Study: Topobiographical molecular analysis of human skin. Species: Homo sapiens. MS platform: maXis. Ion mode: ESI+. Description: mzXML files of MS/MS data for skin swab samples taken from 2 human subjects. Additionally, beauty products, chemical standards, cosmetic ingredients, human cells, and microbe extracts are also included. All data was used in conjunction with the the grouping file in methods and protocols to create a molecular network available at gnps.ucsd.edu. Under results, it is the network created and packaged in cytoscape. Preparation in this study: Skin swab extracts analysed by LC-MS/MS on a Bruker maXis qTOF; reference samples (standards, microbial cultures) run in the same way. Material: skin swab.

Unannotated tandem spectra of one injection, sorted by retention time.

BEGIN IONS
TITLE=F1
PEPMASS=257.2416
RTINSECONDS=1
97.1048 28
103.0735 32
105.0334 100
106.0327 27
107.0850 28
109.1004 29
111.1156 28
117.0913 26
131.1048 33
133.1026 23
137.1330 24
139.1097 33
145.1296 30
152.9543 28
153.1264 24
157.1230 32
163.0733 37
173.1515 27
178.9244 23
187.1711 28
187.9226 35
195.1707 28
213.9202 33
215.1991 52
219.2070 40
231.9357 46
239.2318 26
241.0249 23
END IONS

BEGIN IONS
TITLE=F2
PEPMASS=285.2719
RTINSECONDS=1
95.0848 58
103.0732 48
117.0885 40
125.0621 50
131.1086 63
153.1255 83
161.0979 46
162.9225 60
163.0773 46
167.1443 50
174.9234 42
191.1827 48
195.1733 42
203.0161 44
205.1976 44
213.1856 48
215.0562 46
227.1913 40
243.2368 42
244.9328 46
247.2095 48
247.2410 100
265.1414 44
265.2530 40
266.2561 42
277.1126 48
283.2090 44
END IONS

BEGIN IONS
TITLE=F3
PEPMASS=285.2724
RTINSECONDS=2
89.0629 44
107.0871 44
111.1219 48
117.0906 50
121.1022 60
125.0937 48
139.1074 48
140.0187 42
143.0724 50
149.1318 50
150.1299 44
157.1206 48
159.1395 48
173.1556 48
195.1757 90
199.1678 42
201.1855 78
205.1886 44
211.2018 42
223.0123 42
229.2169 54
241.1824 46
247.2399 76
249.2645 44
265.2511 92
283.1489 44
283.1857 50
283.2632 100
END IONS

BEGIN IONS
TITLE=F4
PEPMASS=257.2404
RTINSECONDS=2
93.0716 46
103.0711 100
105.0314 54
107.0830 56
117.0906 63
125.0963 61
129.0895 54
135.1183 61
149.1280 51
151.1499 56
159.1331 63
166.8977 71
168.1534 61
173.1503 51
174.1643 56
177.1603 54
177.9127 51
178.9963 46
213.8741 63
215.0213 63
219.2053 56
233.2028 49
236.9433 49
237.2188 49
239.1201 56
245.0760 66
255.1625 51
255.2736 51
END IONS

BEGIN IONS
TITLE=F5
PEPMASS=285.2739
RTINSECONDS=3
125.1000 5
139.1566 5
145.1228 4
149.1401 4
151.1133 5
151.1499 6
153.1314 4
157.1230 4
159.1394 4
163.1445 4
167.0569 5
167.1497 4
200.1088 4
201.1875 4
202.1898 4
209.1840 4
213.0608 5
215.2004 9
235.1655 4
243.2307 4
247.2422 4
257.2437 4
265.2499 8
266.2469 5
271.2233 4
274.8238 4
283.2648 7
285.2781 100
END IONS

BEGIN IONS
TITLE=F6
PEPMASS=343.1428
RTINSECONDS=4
105.0321 29
106.0394 4
123.0757 5
163.0742 100
163.1103 6
164.0775 20
165.0892 5
172.9829 5
211.0688 5
255.1179 5
267.2661 5
305.1001 4
314.1573 4
323.8120 5
326.2206 5
END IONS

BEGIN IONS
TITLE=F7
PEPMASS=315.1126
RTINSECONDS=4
105.0323 36
128.9653 5
149.0592 100
150.0624 13
201.1846 5
228.8364 4
230.8952 4
233.1544 4
266.0713 5
273.0994 4
299.2560 4
END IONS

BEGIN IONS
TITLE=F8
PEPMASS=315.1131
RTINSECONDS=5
96.0878 5
105.0317 40
106.0383 6
149.0587 100
150.0605 22
150.0885 8
162.0658 6
247.0063 5
253.2573 5
260.1696 7
271.2593 6
287.2281 6
288.0408 6
296.9081 7
299.2354 7
313.1187 6
END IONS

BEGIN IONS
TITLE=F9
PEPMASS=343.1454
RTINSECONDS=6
105.0329 40
106.0343 5
157.0556 5
163.0061 4
163.0743 100
164.0757 13
165.0789 6
203.9434 5
209.0459 5
216.1333 5
258.9875 5
284.0929 5
285.0252 4
299.8580 4
314.1642 4
318.0703 6
324.0615 3
328.2057 4
338.9025 5
341.1095 4
341.2654 7
END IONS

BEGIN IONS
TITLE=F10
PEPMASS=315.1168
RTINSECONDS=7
105.0324 51
106.0352 6
107.0829 5
127.1473 7
129.9266 7
148.9944 5
149.0586 100
150.0621 34
254.2770 6
285.2804 6
290.0214 5
290.2754 6
293.0358 7
304.1353 5
312.2923 6
313.0939 6
313.2178 7
END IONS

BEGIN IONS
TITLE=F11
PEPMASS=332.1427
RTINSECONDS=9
105.0338 33
149.0593 100
149.0938 5
150.0627 22
206.9841 6
215.0152 6
227.0922 6
239.2347 6
257.2179 6
295.1961 5
315.1201 14
END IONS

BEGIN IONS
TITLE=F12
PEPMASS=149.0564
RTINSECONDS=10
105.0334 22
106.0372 4
121.9380 5
123.1198 5
128.9494 5
128.9810 5
130.9636 6
131.0462 5
132.0013 8
149.0584 100
END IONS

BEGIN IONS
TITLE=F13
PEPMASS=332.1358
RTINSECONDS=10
105.0321 34
149.0578 100
150.0638 14
151.0936 5
163.0778 5
239.2409 5
246.8750 6
260.0733 5
275.0643 6
296.1958 5
297.2164 5
315.1199 11
316.1300 4
330.3089 5
END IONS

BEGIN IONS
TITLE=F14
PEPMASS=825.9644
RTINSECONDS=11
239.0995 8
252.8523 7
263.8996 11
296.0795 8
299.9200 6
336.9801 6
337.8991 7
357.9075 6
359.9138 6
360.9035 11
429.8976 6
449.9077 6
469.9206 4
579.9501 6
581.9460 8
583.9194 4
590.1111 7
676.9279 6
693.9430 4
695.9740 7
711.9656 7
728.0660 7
822.9988 7
825.9620 100
END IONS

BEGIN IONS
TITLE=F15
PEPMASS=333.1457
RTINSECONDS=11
105.0326 35
106.0444 6
121.0964 6
149.0589 100
150.0634 12
150.9153 5
204.0116 6
221.0451 5
251.0630 5
263.0960 6
281.2149 5
290.8685 5
313.2170 6
315.1208 7
316.1207 9
317.1951 6
331.2095 4
END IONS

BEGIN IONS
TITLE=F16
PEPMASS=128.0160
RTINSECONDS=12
98.0938 5
109.9639 5
110.0075 100
110.0702 4
110.9766 5
111.0085 22
111.9702 5
112.0065 13
128.0182 86
END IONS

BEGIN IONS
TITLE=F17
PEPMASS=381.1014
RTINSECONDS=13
135.9760 3
156.0791 5
162.0406 3
173.0693 3
198.0415 3
199.0897 3
200.0419 6
202.0457 3
203.0513 100
204.0537 3
206.2071 3
215.0913 4
216.0078 3
219.0398 3
221.0393 4
236.0403 4
247.0652 3
258.0917 4
259.0970 3
261.0471 3
265.0282 3
275.0706 3
290.0724 3
292.1274 3
308.1046 3
337.1045 3
378.1255 5
379.0539 5
END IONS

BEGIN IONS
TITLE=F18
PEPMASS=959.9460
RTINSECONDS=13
165.9922 55
175.1173 100
214.0547 78
353.1705 50
382.0869 41
396.0711 44
427.5186 39
502.5874 39
505.5245 39
527.1573 80
539.9578 39
548.5151 39
602.0121 47
609.0242 39
613.6155 48
617.0629 42
618.5454 45
629.1923 39
689.2063 64
710.6088 41
735.1167 39
761.0983 39
793.1484 41
793.7477 41
845.1976 42
869.5428 41
886.1129 41
957.1776 50
END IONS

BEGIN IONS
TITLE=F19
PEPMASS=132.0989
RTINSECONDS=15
102.0577 2
103.0533 2
109.0341 2
112.0861 12
113.0916 3
114.0565 2
114.0889 4
115.0851 8
116.0342 3
116.0698 18
117.0743 2
118.0573 2
121.0332 1
130.0490 20
130.0965 10
130.1580 5
132.1014 100
END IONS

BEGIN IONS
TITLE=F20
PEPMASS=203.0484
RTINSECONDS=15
115.0511 2
116.0730 4
118.0636 9
119.0635 2
123.0825 2
128.0504 2
130.0878 2
131.0533 2
131.0760 4
132.0795 5
141.0205 2
141.0853 2
142.0627 4
143.0751 2
144.0819 6
146.0596 12
156.0187 2
157.1432 2
159.0957 3
161.0301 4
185.0896 3
188.0694 53
192.0333 2
195.0509 2
201.0270 2
201.0727 2
201.0947 3
203.0516 100
END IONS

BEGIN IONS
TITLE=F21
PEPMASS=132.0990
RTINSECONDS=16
85.9110 2
97.9915 1
98.9719 1
106.0343 1
112.0873 3
113.0576 2
113.0881 2
114.0734 1
115.0855 6
116.0341 4
116.0703 10
116.0931 1
117.0333 1
117.0724 1
120.0246 1
129.0195 1
130.0494 30
130.0910 4
130.1239 1
130.1587 6
132.1012 100
END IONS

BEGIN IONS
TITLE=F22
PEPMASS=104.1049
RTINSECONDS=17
88.0376 1
102.0547 3
104.1061 100
END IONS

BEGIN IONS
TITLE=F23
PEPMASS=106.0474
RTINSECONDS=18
91.0514 2
93.0562 3
104.0739 2
104.1062 100
106.0495 70
END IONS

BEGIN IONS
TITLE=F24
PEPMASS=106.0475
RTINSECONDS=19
88.0432 5
95.0615 6
104.1057 100
106.0493 92
END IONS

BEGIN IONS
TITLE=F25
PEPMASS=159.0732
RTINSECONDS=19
95.0596 5
97.0647 4
98.9749 4
103.0499 4
111.0737 9
113.0700 43
114.0532 11
115.0830 12
116.0690 6
117.0742 4
118.0831 4
123.0798 4
125.0399 4
125.0622 4
128.0232 5
128.0390 5
128.9834 7
129.1347 4
131.0281 5
139.0712 4
141.0664 8
141.0891 8
142.0485 7
148.0567 5
157.0159 4
157.0819 44
159.0755 100
END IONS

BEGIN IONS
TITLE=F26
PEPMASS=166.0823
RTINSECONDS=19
91.0173 2
91.0564 3
95.0488 2
103.0535 21
104.0527 6
105.0171 3
106.0506 4
110.0598 2
115.0223 3
118.0663 2
118.0831 3
119.0497 4
120.0806 100
121.0828 16
123.0421 7
123.0757 2
125.0577 2
131.0451 4
131.0827 2
131.9720 3
135.0433 2
145.0410 3
147.0421 6
149.0591 5
149.1152 4
150.0642 3
164.0333 6
166.0857 58
END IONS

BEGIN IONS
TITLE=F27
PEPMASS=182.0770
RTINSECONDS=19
91.0526 16
92.0521 9
96.0524 7
107.0495 8
107.0850 6
108.0170 5
115.0373 5
119.0476 15
120.0529 8
120.0682 6
121.1052 7
123.0433 27
123.0810 8
125.0573 6
130.0536 5
134.0379 5
136.0742 72
137.0776 18
143.9584 6
146.0749 5
149.0551 6
157.9915 6
165.0541 72
165.0889 8
166.0562 14
177.0016 5
179.0282 7
182.0805 100
END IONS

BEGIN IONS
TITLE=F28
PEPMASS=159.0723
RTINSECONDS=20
96.0430 5
97.0596 5
110.0765 5
110.9732 4
113.0696 50
113.9608 4
114.0538 8
115.0887 5
116.0888 8
116.9881 6
121.0966 5
122.9941 5
126.9704 4
130.0549 8
131.0121 5
134.0448 6
137.0283 5
138.9785 5
139.0371 5
141.0899 17
142.0888 10
144.0801 5
145.0865 5
149.0333 5
150.0398 5
150.0569 6
157.0807 22
159.0756 100
END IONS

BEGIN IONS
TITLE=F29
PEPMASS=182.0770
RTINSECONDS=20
91.0520 16
94.0659 6
95.0486 6
97.0647 6
98.9740 6
111.0414 6
119.0482 23
123.0074 6
123.0410 45
125.0555 8
129.0547 8
130.0476 11
134.0332 8
136.0748 74
137.0771 16
138.9644 7
143.0224 6
147.0434 10
147.1075 6
153.0896 11
155.0663 7
160.0725 6
163.0595 8
163.1027 7
165.0531 94
165.0900 9
173.0352 9
182.0804 100
END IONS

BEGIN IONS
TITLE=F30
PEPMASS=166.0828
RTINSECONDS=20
93.0601 4
95.0489 8
97.0353 4
103.0534 16
107.0474 6
119.0681 3
120.0803 100
121.0830 17
122.0347 4
123.0429 9
123.0779 3
123.1419 3
131.0440 3
131.1032 3
139.0558 4
140.0611 3
144.0322 3
146.0532 3
147.0394 7
147.0786 3
149.0601 5
149.1173 9
149.9692 3
150.0569 7
151.0546 3
155.0345 3
160.0373 3
166.0861 60
END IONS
